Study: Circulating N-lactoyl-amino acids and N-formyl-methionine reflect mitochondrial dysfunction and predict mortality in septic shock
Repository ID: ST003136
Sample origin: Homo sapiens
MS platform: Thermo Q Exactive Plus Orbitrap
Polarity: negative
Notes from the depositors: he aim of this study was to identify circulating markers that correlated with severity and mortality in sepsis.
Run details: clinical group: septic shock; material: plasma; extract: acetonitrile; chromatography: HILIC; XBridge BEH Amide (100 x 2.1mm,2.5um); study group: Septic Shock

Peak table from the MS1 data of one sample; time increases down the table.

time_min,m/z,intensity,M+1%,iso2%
3.75,144.030,3.7e5,-,-
3.75,275.095,3.5e5,-,-
3.75,487.237,3.1e5,-,-
3.75,187.061,3.1e5,-,-
3.75,167.046,3.0e5,-,-
3.75,159.030,2.7e5,-,-
3.75,192.981,2.6e5,-,-
3.75,574.095,2.6e5,-,-
3.75,111.045,2.4e5,-,-
3.75,202.109,2.2e5,-,-
3.75,186.114,2.1e5,-,-
3.75,125.991,1.7e5,-,-
3.75,247.155,1.7e5,-,-
3.75,259.130,1.6e5,-,-
3.75,143.071,1.4e5,-,-
3.75,213.058,1.4e5,-,-
3.75,112.041,1.4e5,-,-
3.75,131.054,1.1e5,-,-
3.75,171.103,9.2e4,-,-
3.75,245.140,9.1e4,-,-
3.75,116.072,6.5e4,-,-
3.77,475.292,8.6e5,29,-
3.77,175.025,7.4e5,-,-
3.77,115.040,5.0e5,-,-
3.77,495.261,4.7e5,29,-
3.77,321.156,4.3e5,-,-
3.77,415.151,4.0e5,-,-
3.77,290.645,4.0e5,-,-
3.77,249.061,3.4e5,-,-
3.77,231.068,3.0e5,-,-
3.77,401.212,2.6e5,-,-
3.77,271.626,2.3e5,29,-
3.77,284.991,2.2e5,-,-
3.77,266.104,2.0e5,-,-
3.77,523.255,2.0e5,-,-
3.77,247.100,1.7e5,-,-
3.77,172.098,1.5e5,-,-
3.77,251.021,1.3e5,-,-
3.77,351.147,1.2e5,-,-
3.77,487.255,1.2e5,-,-
3.77,303.012,1.2e5,-,-
3.77,297.028,1.2e5,-,-
3.77,158.046,1.0e5,-,-
3.77,497.277,9.7e4,-,-
3.77,248.065,9.6e4,-,-
3.77,544.258,9.3e4,-,-
3.77,243.124,8.6e4,-,-
3.77,141.031,8.1e4,-,-
3.77,114.056,7.1e4,-,-
3.77,91.051,6.3e4,-,-
3.77,229.120,6.2e4,-,-
3.79,230.997,8.6e5,-,-
3.79,262.014,6.9e5,29,-
3.79,207.014,6.3e5,-,-
3.79,113.025,5.7e5,-,-
3.79,236.103,3.9e5,-,-
3.79,243.160,3.7e5,-,-
3.79,232.088,3.5e5,-,-
3.79,100.004,2.8e5,-,-
3.79,493.245,2.8e5,-,-
3.79,495.037,2.4e5,-,-
3.79,330.919,2.3e5,-,-
3.79,337.058,2.0e5,-,-
3.79,206.017,1.6e5,-,-
3.79,93.035,1.6e5,-,-
3.79,223.009,1.5e5,-,-
3.79,269.078,1.3e5,-,-
3.79,137.036,1.3e5,-,-
3.79,267.035,1.2e5,-,-
3.81,312.073,7.8e5,-,-
3.81,597.365,7.5e5,32,-
3.81,277.145,7.3e5,-,-
3.81,217.108,6.1e5,-,-
3.81,235.073,4.2e5,-,-
3.81,320.102,2.9e5,-,-
3.81,251.095,2.8e5,-,-
3.81,163.007,2.8e5,-,-
3.81,323.134,2.5e5,33,-
3.81,136.040,2.3e5,-,-
3.81,147.047,2.3e5,-,-
3.81,137.024,2.0e5,-,-
3.81,226.024,2.0e5,-,-
3.81,303.002,2.0e5,-,-
3.81,233.155,1.9e5,-,-
3.81,500.279,1.8e5,-,-
3.81,141.019,1.7e5,-,-
3.81,355.068,1.6e5,-,-
3.81,227.021,1.5e5,-,-
3.81,631.241,1.4e5,-,-
3.81,271.049,1.4e5,-,-
3.81,759.288,1.2e5,-,-
3.81,322.100,1.0e5,-,-
3.81,159.025,9.1e4,-,-
3.81,379.141,8.4e4,-,-
3.83,181.072,4.3e5,-,-
3.83,210.932,4.2e5,-,-
3.83,586.361,3.5e5,-,-
3.83,197.046,2.5e5,-,-
3.83,270.066,2.5e5,-,-
3.83,201.027,2.5e5,-,-
3.83,157.027,2.5e5,-,-
3.83,121.051,2.4e5,-,-
3.83,623.344,2.1e5,-,-
3.83,297.171,2.0e5,-,-
3.83,532.094,1.8e5,-,-
3.83,292.677,1.7e5,-,-
3.83,162.843,1.5e5,-,-
3.83,430.227,1.2e5,-,-
3.83,242.044,1.2e5,-,-
3.83,220.062,1.1e5,-,-
3.83,480.178,9.3e4,-,-
3.83,88.041,8.5e4,-,-
3.85,135.895,8.4e5,-,-
3.85,96.970,8.1e5,-,-
3.85,398.850,7.8e5,-,-
3.85,193.035,6.6e5,-,-
3.85,116.929,6.0e5,-,-
3.85,580.280,5.8e5,-,-
3.85,315.042,5.4e5,12,-
3.85,194.906,5.0e5,-,-
3.85,648.740,4.8e5,-,-
3.85,152.884,4.6e5,-,-
3.85,220.971,4.3e5,-,-
3.85,150.887,4.1e5,-,-
3.85,267.124,3.9e5,-,-
3.85,272.105,3.8e5,-,-
3.85,539.250,3.8e5,32,-
3.85,597.184,3.8e5,29,40
3.85,399.196,3.7e5,-,-
3.85,299.621,3.6e5,-,-
3.85,481.887,3.6e5,-,-
3.85,132.900,3.2e5,-,-
3.85,319.998,3.1e5,-,-
3.85,443.193,3.0e5,-,-
3.85,213.017,3.0e5,-,-
3.85,270.798,2.8e5,-,-
3.85,461.240,2.7e5,-,-
3.85,210.843,2.6e5,-,-
3.85,312.948,2.6e5,-,-
3.85,160.936,2.5e5,-,-
3.85,137.892,2.4e5,-,-
3.85,602.265,2.3e5,-,-
3.85,231.045,2.1e5,-,-
3.85,352.648,2.1e5,-,-
3.85,343.995,2.1e5,-,-
3.85,609.365,2.1e5,40,-
3.85,233.061,1.9e5,-,-
3.85,158.021,1.8e5,-,-
3.85,219.037,1.8e5,-,-
3.85,222.968,1.6e5,-,-
3.85,115.015,1.5e5,-,-
3.85,116.973,1.5e5,-,-
3.85,303.050,1.4e5,-,-
3.85,164.840,1.4e5,-,-
3.85,489.152,1.3e5,-,-
3.85,739.803,1.3e5,-,-
3.85,100.023,1.3e5,-,-
3.85,281.108,1.3e5,-,-
3.85,589.316,1.2e5,-,-
3.85,166.984,1.1e5,-,-
3.85,275.036,1.1e5,-,-
3.85,321.995,9.4e4,-,-
3.85,263.116,8.0e4,-,-
3.85,173.046,7.9e4,-,-
3.85,231.028,7.5e4,-,-
3.85,117.929,7.3e4,-,-
3.85,113.036,7.2e4,-,-
3.85,173.057,7.2e4,-,-
3.85,517.302,7.1e4,-,-
3.85,157.037,6.2e4,-,-
3.87,584.345,8.8e5,32,-
3.87,537.271,8.5e5,32,-
3.87,509.276,8.5e5,29,-
3.87,280.097,8.1e5,30,-
3.87,345.165,7.0e5,38,-
3.87,421.126,7.0e5,23,-
3.87,225.114,6.1e5,-,-
3.87,457.103,6.0e5,18,28
3.87,670.722,5.5e5,-,-
3.87,511.292,4.7e5,33,-
3.87,268.801,4.4e5,-,-
3.87,670.327,3.2e5,-,-
3.87,98.967,3.1e5,-,-
3.87,612.763,2.8e5,-,-
3.87,267.074,2.7e5,-,-
3.87,298.043,2.7e5,-,-
3.87,545.253,2.6e5,-,-
3.87,524.269,2.5e5,-,-
3.87,291.669,2.1e5,-,-
3.87,561.202,2.0e5,-,-
3.87,208.845,1.9e5,-,-
3.87,672.719,1.9e5,-,-
3.87,832.306,1.9e5,49,-
3.87,372.050,1.8e5,-,-
3.87,650.737,1.5e5,-,-
3.87,371.105,1.4e5,-,-
3.87,284.775,1.3e5,-,-
3.87,537.237,1.3e5,-,-
3.87,299.046,1.2e5,-,-
3.87,200.987,1.1e5,-,-
